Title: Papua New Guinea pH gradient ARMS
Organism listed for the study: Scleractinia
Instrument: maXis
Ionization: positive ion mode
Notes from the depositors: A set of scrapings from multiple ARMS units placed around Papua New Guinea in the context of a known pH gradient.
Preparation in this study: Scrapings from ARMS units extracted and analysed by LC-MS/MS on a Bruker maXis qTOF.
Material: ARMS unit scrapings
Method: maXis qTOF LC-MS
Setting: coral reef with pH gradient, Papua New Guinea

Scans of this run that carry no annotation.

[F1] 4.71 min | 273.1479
244.1319 100
105.0705 47
186.2146 45
181.1037 38
242.0771 36
188.0851 35
271.1820 34
212.1051 33
144.9509 33
152.9438 33
235.1259 33
253.1319 33
159.1112 32
228.9632 32
91.0561 31
151.0324 31
217.0992 31
228.2020 31
185.0026 30

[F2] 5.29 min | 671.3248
671.3260 100
411.2405 15
226.9596 14
557.9513 14
669.3809 13
331.1862 13
579.9677 13
485.1208 13
278.9932 12
535.7941 12
538.2662 11
610.3099 11
354.2095 11
616.8419 11
380.9336 10
390.8676 10
476.8322 10
575.6812 10
582.7316 10
665.9457 9
473.1584 9
669.4684 9
199.1080 9
360.3148 9
366.2284 9
398.2720 9
424.8350 9
510.2710 9
512.8457 9
364.1708 9
478.2587 9
353.9137 8
651.8258 8
328.9264 8
334.8798 8
668.3771 7

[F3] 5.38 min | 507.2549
507.2537 100
224.0980 15
118.0010 14
141.1278 14
473.3148 14
288.9154 13
261.0182 13
336.1473 13
443.0199 13
415.1997 12
182.0820 12
277.0344 11
107.9676 11
485.1805 11
361.2359 11
338.0400 11
158.9651 10
294.1416 10
418.1532 10
337.8279 9
505.3358 9
449.2919 9
265.1404 8
270.8517 8
271.9205 8
206.9221 8
186.9480 8
320.1557 8
220.9333 7
303.1246 7
388.8661 7
272.8665 7
404.7950 7
344.3261 6
498.8163 6
395.3172 5

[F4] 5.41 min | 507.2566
507.2560 100
137.0627 19
349.2715 19
302.9067 18
291.8595 17
447.3077 16
188.9236 15
269.7951 14
246.8656 13
147.0789 13
334.8354 13
309.1281 12
440.8324 12
273.1365 12
396.0342 12
134.9991 12
350.8904 12
371.0652 11
339.1391 11
376.8651 11
505.2203 10
505.2784 10
307.1089 10
359.8193 10
308.1386 9
346.9313 9
197.0739 8
272.2097 8
461.3101 7

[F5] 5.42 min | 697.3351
697.3391 100
695.3164 13
175.9605 12
421.0849 12
282.8989 11
393.8851 11
360.8884 11
317.1541 10
611.9174 10
324.8990 10
516.8004 10
657.1552 10
196.7863 10
405.2120 9
635.1745 9
496.8604 9
592.9696 9
158.9625 9
270.9699 9
310.9293 9
357.6518 9
432.8667 9
606.9307 9
327.9554 8
341.1873 8
404.8916 8
308.9147 7
332.9480 7
476.9007 7
481.1826 7
288.9157 7
361.1872 7
473.1227 7
613.1882 7
501.1577 7
251.1303 6

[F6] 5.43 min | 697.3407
697.3391 100
392.0169 13
377.1668 13
204.8864 12
305.1626 11
555.7949 11
498.2308 10
453.2670 10
447.8639 10
226.9498 9
358.8990 9
483.2545 9
568.2316 9
107.9657 9
532.8308 9
242.9166 8
356.9035 8
479.8829 8
568.6017 8
637.3488 8
693.4064 8
241.1488 8
324.9029 8
186.1330 8
409.9495 8
415.1357 8
278.2487 8
327.1597 8
556.7571 8
695.3229 8
180.0925 8
333.1989 8
573.9102 8
158.9604 7
381.2128 7
480.1707 7

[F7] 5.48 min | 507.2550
507.2546 100
288.9260 7
314.8476 7
262.1098 6
286.8964 6
471.7646 6
505.2393 5
449.2817 5
173.0816 5
393.0261 5
259.9330 5
178.0975 5
115.0408 5
401.1999 5
107.0824 5
112.0401 5
283.0931 4
347.9924 4
505.2965 4
504.2859 4
204.1121 4
459.1712 4
185.0375 4
251.0610 4
345.2025 4
407.8043 4
309.2017 3
306.9486 3
349.2708 3
394.1632 3
312.3453 3
358.3561 3
235.8163 3
503.6917 3
390.9377 2
266.1106 2

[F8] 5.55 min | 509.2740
509.2715 100
507.2467 31
261.0770 19
220.9321 17
236.9311 17
439.9312 17
378.8195 16
107.9700 15
259.0807 15
132.9883 15
337.0467 15
361.2334 15
403.8679 14
507.2740 14
188.9240 14
319.1890 14
415.9964 14
353.8538 13
443.1471 13
262.9196 13
339.0995 13
391.2573 12
306.2766 12
370.4222 12
441.1886 12
392.2657 11
451.2826 11
409.8614 11
463.3181 11
506.2911 11
256.9101 10
468.8263 10
390.1361 10
309.8880 10
365.1285 10
376.2017 10

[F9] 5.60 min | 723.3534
723.3610 100
497.2005 22
565.5919 22
584.3074 19
487.2833 18
413.3371 16
379.2412 15
292.9077 15
339.0769 15
689.3400 15
393.2392 14
303.1216 14
658.3951 14
351.1106 13
448.8456 12
528.9008 12
720.2095 12
506.8367 12
593.2073 12
277.0978 12
133.1005 11
479.8129 11
535.1899 11
538.9488 11
651.1642 11
671.3945 11
447.8763 11
426.8466 10
343.0980 10
497.1206 9
385.8663 9
305.0234 9
721.3583 9
229.8853 8
677.2084 8
721.7753 8

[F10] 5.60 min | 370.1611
268.2598 100
269.2673 38
370.1636 20
243.1077 13
276.9090 13
219.0541 13
122.1116 12
293.0584 12
336.2245 12
324.1430 11
305.1694 11
324.9027 10
329.0485 10
258.2128 10
266.2990 9
311.0627 9
268.1241 9
183.0396 9
197.9243 8
287.1324 8
257.0979 8
291.0407 8
98.9751 8
175.1510 8
254.9166 8
267.9319 8
162.1251 8
246.9188 8
271.1634 8
357.1365 8
277.2105 7
245.1488 7
294.0738 7
210.9238 7
267.3295 7
286.0106 6

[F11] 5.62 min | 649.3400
649.3411 100
395.8327 16
550.2676 14
391.8358 13
237.2275 13
607.3825 13
310.9226 12
352.8957 12
468.9033 12
488.2815 12
123.0393 12
356.9100 12
286.2565 12
433.2440 11
487.2793 11
618.2854 11
179.0711 10
321.1401 10
393.2592 10
531.9676 10
226.9563 9
337.1888 9
510.2884 9
552.8477 9
609.1790 9
432.8547 9
508.8912 9
534.9647 8
387.2205 8
398.8875 7
347.0874 7
387.1226 7
569.2000 7
327.2605 6
272.0196 5

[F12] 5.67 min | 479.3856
479.3789 100
420.3085 95
158.0838 54
116.0694 48
175.1427 40
421.3153 34
133.0983 28
217.1578 27
402.2995 26
123.1144 22
48.9786 19
113.0812 18
245.2301 18
370.0543 17
108.0878 17
477.4100 17
121.1012 16
161.1258 16
385.0344 16
112.0802 15
95.0820 15
109.1020 15
441.1589 14
114.0844 14
259.2406 14
243.2069 14
305.2497 14
422.3279 14
246.1504 13
270.2958 13
404.3036 13
117.0724 13
184.0865 13
207.0887 13
413.3010 13
477.2969 12
